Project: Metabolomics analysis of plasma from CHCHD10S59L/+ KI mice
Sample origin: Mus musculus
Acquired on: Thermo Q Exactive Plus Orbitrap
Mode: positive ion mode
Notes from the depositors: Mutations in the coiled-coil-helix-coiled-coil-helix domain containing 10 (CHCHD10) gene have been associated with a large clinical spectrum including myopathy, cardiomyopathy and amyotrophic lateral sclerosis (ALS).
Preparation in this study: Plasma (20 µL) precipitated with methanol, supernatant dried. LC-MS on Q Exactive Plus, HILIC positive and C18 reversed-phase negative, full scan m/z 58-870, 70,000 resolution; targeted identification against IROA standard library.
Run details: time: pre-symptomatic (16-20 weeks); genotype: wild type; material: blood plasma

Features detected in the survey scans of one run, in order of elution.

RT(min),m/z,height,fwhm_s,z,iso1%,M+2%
1.27,408.370,8.2e5,1,-,-,-
1.27,102.038,7.9e5,2,-,-,-
1.27,331.191,6.8e5,3,-,-,-
1.27,189.164,5.1e5,3,-,-,-
1.28,252.079,2.3e6,2,-,-,-
1.28,253.217,1.9e6,2,-,-,-
1.28,146.060,1.8e6,3,-,-,-
1.28,256.228,1.6e6,2,-,-,-
1.28,300.291,1.0e6,5,-,-,-
1.28,332.221,1.0e6,3,-,-,-
1.28,605.490,8.6e5,3,-,-,-
1.28,593.527,8.4e5,2,-,-,-
1.28,217.196,7.9e5,4,-,-,-
1.28,608.510,7.5e5,2,-,-,-
1.28,386.255,7.2e5,4,-,-,-
1.28,225.222,6.5e5,2,-,-,-
1.28,343.333,2.6e6,3,1,37,-
1.28,363.311,1.9e6,2,-,-,-
1.28,125.016,1.2e6,2,-,-,-
1.28,437.412,1.1e6,2,-,-,-
1.28,342.265,1.0e6,3,-,-,-
1.28,348.151,8.9e5,2,-,-,-
1.28,359.258,8.9e5,3,-,-,-
1.28,116.053,6.6e5,2,-,-,-
1.29,268.228,2.8e6,3,-,-,-
1.29,377.270,1.9e6,3,1,30,-
1.29,253.144,1.6e6,4,-,-,-
1.29,272.259,1.5e6,5,-,-,-
1.29,191.180,1.5e6,2,-,-,-
1.29,483.381,1.3e6,3,-,-,-
1.29,271.228,1.3e6,3,-,-,-
1.29,235.206,1.0e6,3,-,-,-
1.29,378.162,9.9e5,2,-,-,-
1.29,556.359,8.8e5,2,-,-,-
1.29,158.154,7.7e5,7,-,-,-
1.29,322.239,7.1e5,4,-,-,-
1.29,257.191,5.6e5,2,-,-,-
1.29,380.338,2.3e6,2,-,-,-
1.29,268.264,1.9e6,3,-,-,-
1.29,237.186,1.8e6,3,-,-,-
